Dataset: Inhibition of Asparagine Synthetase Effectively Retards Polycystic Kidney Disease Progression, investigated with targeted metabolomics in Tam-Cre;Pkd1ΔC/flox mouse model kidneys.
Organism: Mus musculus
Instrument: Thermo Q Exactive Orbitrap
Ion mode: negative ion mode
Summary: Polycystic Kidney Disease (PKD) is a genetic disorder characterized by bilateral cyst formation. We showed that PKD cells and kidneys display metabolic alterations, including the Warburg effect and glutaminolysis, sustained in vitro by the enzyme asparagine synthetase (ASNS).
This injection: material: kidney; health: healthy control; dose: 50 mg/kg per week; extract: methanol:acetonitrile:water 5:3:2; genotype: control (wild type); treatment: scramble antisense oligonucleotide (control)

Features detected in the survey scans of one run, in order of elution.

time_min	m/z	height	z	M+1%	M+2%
2.14	558.333	2.4e5	-	-	-
2.14	636.388	1.3e5	-	-	-
2.14	498.263	1.1e5	-	-	-
2.14	243.160	1.0e5	-	-	-
2.14	560.330	1.0e5	-	-	-
2.14	297.207	9.0e4	-	-	-
2.14	134.047	6.6e4	-	-	-
2.14	341.091	6.3e4	-	-	-
2.15	157.123	7.1e5	-	-	-
2.15	420.250	5.7e5	1	27	-
2.15	445.200	4.0e5	-	-	-
2.15	207.139	1.9e5	-	-	-
2.15	351.217	1.6e5	-	-	-
2.15	219.103	1.3e5	-	-	-
2.15	428.313	9.9e4	-	-	-
2.15	325.079	7.1e4	-	-	-
2.15	418.271	6.4e4	-	-	-
2.15	510.263	6.1e4	-	-	-
2.15	434.266	3.6e5	1	22	-
2.15	374.245	3.5e5	-	-	-
2.15	253.123	1.7e5	-	-	-
2.15	375.258	1.4e5	-	-	-
2.15	93.021	1.3e5	-	-	-
2.15	249.150	1.0e5	-	-	-
2.15	444.198	6.4e4	-	-	-
2.15	389.335	6.2e4	-	-	-
2.15	459.202	6.9e5	1	29	-
2.15	285.207	3.8e5	1	16	-
2.15	357.247	2.4e5	-	-	-
2.15	375.280	2.4e5	-	-	-
2.15	169.123	1.8e5	-	-	-
2.15	384.258	1.8e5	-	-	-
2.15	299.223	1.7e5	-	-	-
2.15	222.077	1.4e5	-	-	-
2.15	578.346	9.8e4	-	-	-
2.15	359.262	7.9e4	-	-	-
2.15	559.337	7.8e4	-	-	-
2.16	371.244	5.2e5	1	26	-
2.16	405.304	1.6e5	-	-	-
2.16	359.120	7.3e4	-	-	-
2.16	427.201	1.1e5	-	-	-
2.16	343.231	8.9e4	-	-	-
2.16	387.239	7.8e4	-	-	-
2.16	764.450	6.4e4	-	-	-
2.17	403.252	3.0e5	1	27	-
2.17	321.063	2.1e5	-	-	-
2.17	435.278	1.2e5	-	-	-
2.17	355.089	1.1e5	-	-	-
2.17	358.122	8.6e4	-	-	-
2.17	87.801	7.2e4	-	-	-
2.17	315.145	6.9e4	-	-	-
2.17	241.181	4.1e5	1	26	-
2.17	353.207	3.3e5	-	-	-
2.17	839.487	2.5e5	1	59	-
2.17	366.164	2.0e5	-	-	-
2.17	207.106	1.7e5	-	-	-
2.17	269.140	1.4e5	-	-	-
2.17	307.200	1.3e5	-	-	-
2.17	489.147	1.3e5	-	-	-
2.17	307.078	1.3e5	-	-	-
2.17	419.283	1.2e5	-	-	-
2.17	680.487	8.0e4	-	-	-
2.17	523.295	7.6e4	-	-	-
2.17	267.197	7.4e4	-	-	-
2.17	372.139	7.1e4	-	-	-
2.17	281.249	7.1e4	-	-	-
2.17	377.255	6.2e4	-	-	-
2.17	257.103	6.0e4	-	-	-
2.18	114.934	6.0e5	-	-	-
2.18	389.273	5.8e5	1	23	-
2.18	405.268	1.9e5	-	-	-
2.18	93.824	1.4e5	-	-	-
2.18	631.516	9.9e4	-	-	-
2.18	66.010	7.3e4	-	-	-
2.18	501.110	7.0e4	-	-	-
2.18	556.318	6.8e4	-	-	-
2.18	566.346	7.1e5	1	32	-
2.18	194.082	6.9e5	-	-	-
2.18	581.366	3.0e5	-	-	-
2.18	375.277	2.8e5	-	-	-
2.18	253.181	1.5e5	-	-	-
2.18	293.176	1.4e5	-	-	-
2.18	97.328	1.3e5	-	-	-
2.18	351.188	1.2e5	-	-	-
2.18	363.185	1.0e5	-	-	-
2.18	510.263	8.4e4	-	-	-
2.18	289.087	8.1e4	-	-	-
2.18	199.170	7.2e4	-	-	-
2.19	815.487	4.3e5	1	54	-
2.19	297.171	1.3e5	-	-	-
2.19	268.947	1.1e5	-	-	-
2.19	219.088	1.0e5	-	-	-
2.19	503.163	6.3e4	-	-	-
2.19	405.286	6.2e4	-	-	-
2.19	96.168	3.2e5	-	-	-
2.19	367.222	2.5e5	-	-	-
2.19	965.428	1.9e5	1	69	-
2.19	96.279	1.5e5	-	-	-
2.19	757.446	9.0e4	-	-	-
2.19	431.177	8.3e4	-	-	-
2.19	384.176	7.9e4	-	-	-
2.19	295.228	6.6e4	-	-	-
2.19	466.310	6.1e4	-	-	-
2.20	412.170	3.6e5	-	-	-
2.20	443.196	3.3e5	-	-	-
2.20	509.261	2.1e5	-	-	-
2.20	381.195	2.0e5	-	-	-
2.20	407.283	1.9e5	-	-	-
2.20	354.203	1.7e5	-	-	-
2.20	653.358	1.5e5	-	-	-
2.20	119.035	8.2e4	-	-	-
2.20	525.310	7.7e4	-	-	-
2.20	639.371	7.0e4	-	-	-
2.20	392.292	6.9e4	-	-	-
2.20	367.161	2.4e5	-	-	-
2.20	778.515	1.8e5	-	-	-
2.20	327.218	1.6e5	-	-	-
2.20	612.404	1.5e5	-	-	-
2.20	309.207	1.1e5	-	-	-
2.20	389.288	1.0e5	-	-	-
2.20	257.212	3.9e5	-	-	-
2.20	638.277	1.7e5	-	-	-
2.20	427.182	1.3e5	-	-	-
2.20	652.383	1.0e5	-	-	-
2.21	428.874	7.5e5	-	-	-
2.21	403.325	7.1e5	1	23	-
2.21	403.289	5.5e5	1	26	-
2.21	430.871	5.2e5	-	-	-
2.21	118.927	5.0e5	-	-	-
2.21	474.879	4.6e5	-	-	-
2.21	476.876	4.2e5	-	-	-
2.21	426.877	4.0e5	-	-	-
2.21	311.223	3.5e5	-	-	-
2.21	339.236	3.3e5	-	-	-
2.21	417.268	2.5e5	-	-	-
2.21	478.873	2.4e5	-	-	-
2.21	318.905	2.3e5	-	-	-
2.21	488.895	2.2e5	-	-	-
2.21	421.263	2.2e5	-	-	-
2.21	432.868	2.2e5	-	-	-
2.21	525.434	1.7e5	-	-	-
2.21	316.908	1.6e5	-	-	-
2.21	97.328	1.6e5	-	-	-
2.21	93.824	1.6e5	-	-	-
2.21	495.300	1.4e5	-	-	-
2.21	501.344	1.3e5	-	-	-
2.21	490.892	1.2e5	-	-	-
2.21	391.270	1.1e5	-	-	-
2.21	389.335	8.5e4	-	-	-
2.21	343.249	7.2e4	-	-	-
2.21	879.503	7.2e4	-	-	-
2.21	306.197	5.7e5	-	-	-
2.21	225.150	3.8e5	-	-	-
2.21	269.212	3.3e5	-	-	-
2.21	391.289	2.9e5	-	-	-
2.21	866.591	2.5e5	-	-	-
2.21	472.882	2.3e5	-	-	-
2.21	868.607	2.2e5	-	-	-
2.21	343.267	2.0e5	-	-	-
2.21	687.578	1.9e5	-	-	-
2.21	93.501	1.1e5	-	-	-
2.21	515.235	7.3e4	-	-	-
2.22	791.487	5.9e5	1	51	-
2.22	457.211	8.8e4	-	-	-
2.22	837.548	7.1e4	-	-	-
2.22	307.194	5.1e5	-	-	-
2.22	611.402	3.3e5	-	-	-
2.22	762.944	2.8e5	1	72	-
2.22	740.442	2.5e5	2	59	-
2.22	408.312	2.0e5	-	-	-
2.22	726.933	1.9e5	2	47	-
2.22	394.296	1.7e5	-	-	-
2.22	467.232	1.3e5	-	-	-
2.22	922.491	1.1e5	-	-	-
2.22	870.620	1.1e5	-	-	-
2.22	455.276	1.0e5	-	-	-
2.22	793.534	9.5e4	-	-	-
2.22	877.508	7.0e4	-	-	-
2.23	315.254	4.1e5	-	-	-
2.23	587.472	3.5e5	-	-	-
2.23	769.952	2.9e5	1	42	-
2.23	299.223	2.2e5	-	-	-
2.23	422.328	2.1e5	-	-	-
2.23	521.397	2.1e5	-	-	-
2.23	905.519	1.4e5	-	-	-
2.23	808.513	7.5e4	-	-	-
2.23	359.084	7.3e4	-	-	-
2.23	547.422	7.3e4	-	-	-
2.23	551.362	6.7e4	-	-	-
2.23	579.357	3.1e5	-	-	-
2.23	852.576	2.4e5	-	-	-
2.23	249.150	2.0e5	-	-	-
2.23	137.892	1.5e5	-	-	-
2.23	299.044	1.2e5	-	-	-
2.23	474.388	1.2e5	-	-	-
2.23	819.549	1.0e5	-	-	-
2.23	241.072	9.9e4	-	-	-
2.23	255.088	7.8e4	-	-	-
2.24	118.933	6.4e5	-	-	-
2.24	90.946	4.3e5	-	-	-
